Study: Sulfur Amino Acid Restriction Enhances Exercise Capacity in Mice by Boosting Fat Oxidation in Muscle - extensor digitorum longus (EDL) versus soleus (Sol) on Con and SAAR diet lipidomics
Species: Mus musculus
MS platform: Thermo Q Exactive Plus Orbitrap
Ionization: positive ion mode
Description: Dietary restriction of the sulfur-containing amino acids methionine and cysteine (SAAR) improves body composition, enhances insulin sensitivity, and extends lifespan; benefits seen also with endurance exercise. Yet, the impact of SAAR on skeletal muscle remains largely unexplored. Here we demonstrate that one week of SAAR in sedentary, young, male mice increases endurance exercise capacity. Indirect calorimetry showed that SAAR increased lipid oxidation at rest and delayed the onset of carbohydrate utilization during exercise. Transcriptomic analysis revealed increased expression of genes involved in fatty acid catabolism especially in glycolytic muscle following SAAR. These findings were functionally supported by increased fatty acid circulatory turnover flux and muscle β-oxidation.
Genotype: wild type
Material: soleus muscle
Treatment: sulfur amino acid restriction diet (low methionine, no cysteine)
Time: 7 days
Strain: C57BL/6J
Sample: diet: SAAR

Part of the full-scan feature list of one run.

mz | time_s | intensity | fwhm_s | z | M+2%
636.628 | 1035 | 1.3e7 | 10 | 1 | 10
922.770 | 1038 | 4.0e6 | 21 | 1 | 18
680.582 | 1039 | 9.7e7 | 11 | 1 | 11
902.743 | 1039 | 1.6e7 | 17 | 1 | -
750.660 | 1039 | 6.0e6 | 11 | 1 | 13
872.709 | 1041 | 1.1e7 | 13 | 1 | 17
846.660 | 1044 | 7.5e6 | 13 | 1 | 23
852.728 | 1045 | 6.1e6 | 14 | 1 | 16
706.597 | 1046 | 5.0e7 | 10 | 1 | 12
776.675 | 1046 | 5.1e6 | 10 | 1 | -
948.785 | 1046 | 4.4e6 | 17 | 1 | 23
786.744 | 1046 | 3.5e6 | 188 | - | -
928.759 | 1048 | 2.3e7 | 13 | 1 | -
878.743 | 1051 | 3.0e7 | 13 | 1 | -
650.644 | 1052 | 2.7e7 | 10 | 1 | 10
632.633 | 1052 | 9.0e6 | 10 | 1 | 9
679.430 | 1055 | 8.6e7 | 10 | 1 | 9
766.534 | 1055 | 7.9e6 | 10 | 1 | 13
732.613 | 1055 | 7.5e6 | 10 | 1 | 11
694.597 | 1055 | 7.4e6 | 11 | 1 | 11
642.603 | 1055 | 4.4e6 | 11 | 1 | 10
778.534 | 1055 | 3.7e6 | 8 | 1 | -
656.582 | 1058 | 5.1e7 | 8 | 1 | 10
726.659 | 1058 | 6.1e6 | 8 | 1 | 12
648.607 | 1058 | 4.5e6 | 8 | 1 | 12
904.759 | 1059 | 5.3e7 | 14 | 1 | -
720.612 | 1060 | 4.0e6 | 10 | 1 | 10
682.597 | 1063 | 1.3e8 | 10 | 1 | 12
752.675 | 1063 | 1.4e7 | 10 | 1 | 14
766.691 | 1063 | 5.6e6 | 8 | 1 | 12
764.675 | 1063 | 4.5e6 | 11 | 1 | -
838.748 | 1063 | 4.5e6 | 13 | 1 | -
738.660 | 1063 | 3.6e6 | 13 | 1 | -
854.745 | 1063 | 3.5e6 | 13 | 1 | -
888.764 | 1064 | 6.5e6 | 21 | 1 | -
930.775 | 1066 | 4.8e7 | 14 | 1 | -
781.458 | 1069 | 4.0e7 | 11 | 1 | 6
744.592 | 1069 | 2.1e7 | 10 | 1 | 15
727.565 | 1069 | 5.3e6 | 10 | 1 | 15
708.612 | 1070 | 8.4e7 | 10 | 1 | 12
